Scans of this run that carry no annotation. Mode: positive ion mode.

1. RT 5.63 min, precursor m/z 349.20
<pre>
mz=149.1324 int=0.03
mz=159.1171 int=0.03
mz=167.1425 int=0.03
mz=179.1428 int=0.37
mz=193.1584 int=0.03
mz=247.0867 int=0.03
mz=263.0810 int=0.18
mz=263.1992 int=0.03
mz=281.2103 int=0.06
mz=289.1321 int=0.02
mz=289.2520 int=0.08
mz=293.2106 int=0.33
mz=317.1279 int=1.00
mz=331.2628 int=0.39
</pre>

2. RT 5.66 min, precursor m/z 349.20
<pre>
mz=112.0467 int=0.02
mz=179.1428 int=0.08
mz=263.0807 int=0.16
mz=281.2117 int=0.03
mz=289.1328 int=0.03
mz=289.2528 int=0.03
mz=293.2104 int=0.14
mz=317.1278 int=1.00
mz=331.2621 int=0.14
mz=342.3990 int=0.02
</pre>

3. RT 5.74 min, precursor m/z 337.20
<pre>
mz=121.1011 int=0.14
mz=133.1012 int=0.11
mz=135.1168 int=0.12
mz=144.0807 int=1.00
mz=147.1166 int=0.14
mz=149.1324 int=0.17
mz=161.1323 int=0.18
mz=163.1480 int=0.17
mz=173.1071 int=0.24
mz=175.1480 int=0.18
mz=245.2263 int=0.35
mz=263.2368 int=0.58
mz=305.1649 int=0.29
mz=320.1642 int=0.84
</pre>

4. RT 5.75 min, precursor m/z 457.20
<pre>
mz=188.1067 int=0.17
mz=256.2646 int=0.02
mz=365.1878 int=0.03
mz=397.2116 int=1.00
mz=439.2221 int=0.11
</pre>

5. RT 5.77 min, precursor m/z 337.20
<pre>
mz=121.1009 int=0.26
mz=133.1010 int=0.20
mz=135.1165 int=0.21
mz=144.0807 int=1.00
mz=147.1169 int=0.24
mz=149.1323 int=0.26
mz=161.1323 int=0.29
mz=163.1480 int=0.25
mz=173.1072 int=0.27
mz=175.1478 int=0.30
mz=245.2262 int=0.62
mz=263.2367 int=0.89
mz=305.1646 int=0.36
mz=320.1642 int=0.89
</pre>

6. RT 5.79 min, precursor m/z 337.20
<pre>
mz=121.1011 int=0.25
mz=133.1010 int=0.26
mz=135.1167 int=0.23
mz=144.0806 int=1.00
mz=147.1167 int=0.28
mz=149.1324 int=0.25
mz=161.1323 int=0.31
mz=163.1480 int=0.27
mz=173.1071 int=0.24
mz=175.1479 int=0.31
mz=245.2261 int=0.68
mz=263.2366 int=0.89
mz=305.1642 int=0.30
mz=320.1642 int=0.89
</pre>

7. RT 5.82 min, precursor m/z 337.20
<pre>
mz=121.1010 int=0.19
mz=133.1010 int=0.17
mz=135.1164 int=0.16
mz=144.0806 int=1.00
mz=147.1166 int=0.23
mz=149.1322 int=0.18
mz=161.1322 int=0.24
mz=163.1480 int=0.22
mz=173.1070 int=0.26
mz=175.1479 int=0.27
mz=245.2260 int=0.55
mz=263.2365 int=0.72
mz=305.1640 int=0.30
mz=320.1640 int=0.80
</pre>

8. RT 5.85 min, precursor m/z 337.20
<pre>
mz=121.1010 int=0.17
mz=133.1011 int=0.17
mz=135.1167 int=0.15
mz=144.0807 int=1.00
mz=147.1166 int=0.13
mz=149.1324 int=0.16
mz=161.1323 int=0.19
mz=163.1481 int=0.18
mz=173.1072 int=0.26
mz=175.1479 int=0.22
mz=245.2262 int=0.37
mz=263.2367 int=0.60
mz=305.1645 int=0.30
mz=320.1642 int=0.80
</pre>

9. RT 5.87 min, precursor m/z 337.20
<pre>
mz=121.1008 int=0.11
mz=133.1009 int=0.11
mz=144.0807 int=1.00
mz=147.1168 int=0.11
mz=149.1322 int=0.12
mz=161.1324 int=0.14
mz=163.1479 int=0.14
mz=173.1073 int=0.24
mz=175.1478 int=0.15
mz=189.1635 int=0.11
mz=245.2262 int=0.27
mz=263.2367 int=0.45
mz=305.1642 int=0.31
mz=320.1641 int=0.90
</pre>

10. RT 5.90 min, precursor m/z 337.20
<pre>
mz=135.1165 int=0.09
mz=144.0806 int=1.00
mz=147.1167 int=0.10
mz=161.1321 int=0.08
mz=163.1484 int=0.10
mz=173.1072 int=0.30
mz=175.1478 int=0.12
mz=245.2260 int=0.24
mz=263.2367 int=0.34
mz=302.2920 int=0.35
mz=305.1649 int=0.29
mz=308.1646 int=0.10
mz=320.1641 int=0.87
mz=320.3026 int=0.71
</pre>

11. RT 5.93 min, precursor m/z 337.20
<pre>
mz=121.1008 int=0.07
mz=135.1170 int=0.08
mz=144.0807 int=1.00
mz=149.1320 int=0.08
mz=163.1480 int=0.08
mz=173.1073 int=0.22
mz=175.1478 int=0.08
mz=245.2262 int=0.18
mz=263.2366 int=0.20
mz=302.2922 int=0.40
mz=305.1645 int=0.31
mz=308.1633 int=0.07
mz=320.1641 int=0.84
mz=320.3025 int=0.85
</pre>

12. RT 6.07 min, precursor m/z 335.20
<pre>
mz=109.1001 int=0.09
mz=123.1165 int=0.11
mz=137.1318 int=0.07
mz=161.1318 int=0.12
mz=179.1416 int=0.07
mz=187.1466 int=0.08
mz=228.1016 int=0.25
mz=235.2059 int=0.11
mz=237.1833 int=0.08
mz=251.1993 int=0.07
mz=289.2897 int=0.11
mz=299.2727 int=0.23
mz=303.1495 int=0.12
mz=317.2829 int=1.00
</pre>

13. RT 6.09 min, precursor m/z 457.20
<pre>
mz=188.1068 int=0.17
mz=365.1856 int=0.04
mz=397.2117 int=1.00
mz=439.2219 int=0.10
</pre>

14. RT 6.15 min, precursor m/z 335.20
<pre>
mz=114.9116 int=0.05
mz=137.0810 int=0.05
mz=147.1482 int=0.06
mz=154.9800 int=0.05
mz=168.0791 int=0.10
mz=223.1672 int=0.05
mz=228.1013 int=1.00
mz=276.1584 int=0.07
mz=292.8817 int=0.07
mz=302.1162 int=0.06
mz=303.1485 int=0.23
mz=317.2820 int=0.16
</pre>

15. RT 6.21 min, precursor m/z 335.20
<pre>
mz=104.0432 int=0.06
mz=145.0437 int=0.06
mz=168.0801 int=0.07
mz=196.0741 int=0.06
mz=228.1014 int=1.00
mz=235.1603 int=0.07
mz=262.1429 int=0.07
mz=268.2563 int=0.06
mz=282.9692 int=0.06
mz=303.1471 int=0.24
mz=303.7851 int=0.07
mz=317.2853 int=0.06
mz=328.3130 int=0.07
</pre>

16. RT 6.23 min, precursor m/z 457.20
<pre>
mz=188.1068 int=0.17
mz=365.1859 int=0.03
mz=397.2117 int=1.00
mz=439.2218 int=0.10
</pre>

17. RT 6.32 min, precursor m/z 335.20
<pre>
mz=134.1021 int=0.05
mz=168.0797 int=0.06
mz=187.1908 int=0.05
mz=189.0508 int=0.06
mz=192.2056 int=0.05
mz=228.1013 int=1.00
mz=238.9928 int=0.06
mz=264.7434 int=0.05
mz=266.0809 int=0.06
mz=286.0574 int=0.07
mz=303.1477 int=0.25
</pre>

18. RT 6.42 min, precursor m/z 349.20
<pre>
mz=179.1428 int=0.14
mz=263.0806 int=0.14
mz=289.2513 int=0.03
mz=293.2107 int=0.07
mz=317.1279 int=1.00
mz=331.2620 int=0.12
</pre>

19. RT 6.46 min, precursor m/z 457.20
<pre>
mz=162.0931 int=0.02
mz=188.1067 int=0.16
mz=365.1858 int=0.02
mz=397.2115 int=1.00
mz=439.2217 int=0.11
</pre>

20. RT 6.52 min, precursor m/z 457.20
<pre>
mz=188.1066 int=0.16
mz=365.1853 int=0.03
mz=397.2117 int=1.00
mz=439.2226 int=0.12
</pre>

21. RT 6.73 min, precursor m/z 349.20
<pre>
mz=108.1117 int=0.07
mz=143.1890 int=0.06
mz=173.7949 int=0.06
mz=218.1641 int=0.07
mz=247.7311 int=0.05
mz=257.0732 int=0.05
mz=257.0961 int=0.06
mz=263.0823 int=0.19
mz=288.3429 int=0.06
mz=317.1275 int=1.00
mz=330.9174 int=0.06
</pre>

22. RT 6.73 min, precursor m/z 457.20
<pre>
mz=160.1673 int=0.03
mz=188.1069 int=0.19
mz=225.9904 int=0.03
mz=244.9597 int=0.03
mz=270.1983 int=0.03
mz=287.2457 int=0.03
mz=362.9676 int=0.06
mz=365.1818 int=0.04
mz=367.4124 int=0.03
mz=382.4171 int=0.03
mz=397.2122 int=1.00
mz=435.3045 int=0.04
mz=439.2217 int=0.11
mz=440.2446 int=0.04
</pre>

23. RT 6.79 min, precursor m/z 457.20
<pre>
mz=166.1810 int=0.05
mz=188.1079 int=0.19
mz=190.9667 int=0.06
mz=255.8267 int=0.06
mz=326.9828 int=0.06
mz=327.7385 int=0.07
mz=330.3210 int=0.07
mz=397.2111 int=1.00
mz=408.4214 int=0.06
mz=432.9583 int=0.06
mz=436.6758 int=0.07
mz=439.2231 int=0.11
</pre>

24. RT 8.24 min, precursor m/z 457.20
<pre>
mz=140.8795 int=0.04
mz=142.0186 int=0.04
mz=188.1076 int=0.18
mz=198.2060 int=0.04
mz=210.1237 int=0.05
mz=228.1802 int=0.05
mz=278.3224 int=0.04
mz=354.7818 int=0.05
mz=361.0078 int=0.05
mz=397.2121 int=1.00
mz=439.2191 int=0.11
</pre>

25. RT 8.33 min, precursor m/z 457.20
<pre>
mz=155.9333 int=0.05
mz=188.1084 int=0.22
mz=228.8248 int=0.06
mz=241.2667 int=0.06
mz=250.7707 int=0.06
mz=282.0971 int=0.06
mz=295.8899 int=0.06
mz=333.2271 int=0.06
mz=365.1821 int=0.07
mz=397.2123 int=1.00
mz=439.2256 int=0.11
</pre>

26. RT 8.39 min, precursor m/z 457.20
<pre>
mz=127.1616 int=0.04
mz=161.9411 int=0.04
mz=163.0268 int=0.05
mz=188.1074 int=0.19
mz=202.8202 int=0.05
mz=229.0919 int=0.05
mz=255.9415 int=0.06
mz=391.7181 int=0.06
mz=397.2121 int=1.00
mz=439.2177 int=0.08
</pre>

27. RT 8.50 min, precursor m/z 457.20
<pre>
mz=188.1078 int=0.17
mz=209.9557 int=0.04
mz=233.8486 int=0.05
mz=274.9370 int=0.05
mz=365.1813 int=0.05
mz=397.2122 int=1.00
mz=398.2715 int=0.04
mz=411.8826 int=0.07
mz=413.9301 int=0.05
mz=420.2387 int=0.04
mz=439.2216 int=0.08
</pre>

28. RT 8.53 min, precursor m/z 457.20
<pre>
mz=165.0701 int=0.04
mz=186.0836 int=0.04
mz=188.1080 int=0.13
mz=256.1594 int=0.04
mz=267.2328 int=0.04
mz=273.9805 int=0.04
mz=284.9507 int=0.04
mz=354.0689 int=0.05
mz=397.2121 int=1.00
mz=439.2201 int=0.12
</pre>

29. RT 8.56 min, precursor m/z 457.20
<pre>
mz=142.0568 int=0.05
mz=149.1035 int=0.05
mz=161.0845 int=0.04
mz=188.1077 int=0.19
mz=194.1191 int=0.04
mz=204.1831 int=0.05
mz=316.7987 int=0.05
mz=397.2120 int=1.00
mz=431.8236 int=0.06
mz=439.2192 int=0.10
</pre>

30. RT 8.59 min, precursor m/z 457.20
<pre>
mz=139.9267 int=0.04
mz=142.8405 int=0.04
mz=155.1873 int=0.04
mz=159.8012 int=0.04
mz=182.2191 int=0.04
mz=188.1082 int=0.16
mz=227.8976 int=0.05
mz=250.8866 int=0.04
mz=320.1380 int=0.04
mz=354.0420 int=0.05
mz=373.0562 int=0.04
mz=397.2118 int=1.00
mz=439.2222 int=0.10
</pre>

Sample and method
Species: Catharanthus roseus
Mass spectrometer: LTQ Orbitrap Elite
Method: positive mode, targeted MS/MS precursors 335, 337, 349, 457
Extract: methanol crude extract
Material: petal
Project: Vinca alkaloid analysis of the petal of Catharanthus roseus by LC-ESI-Orbitrap
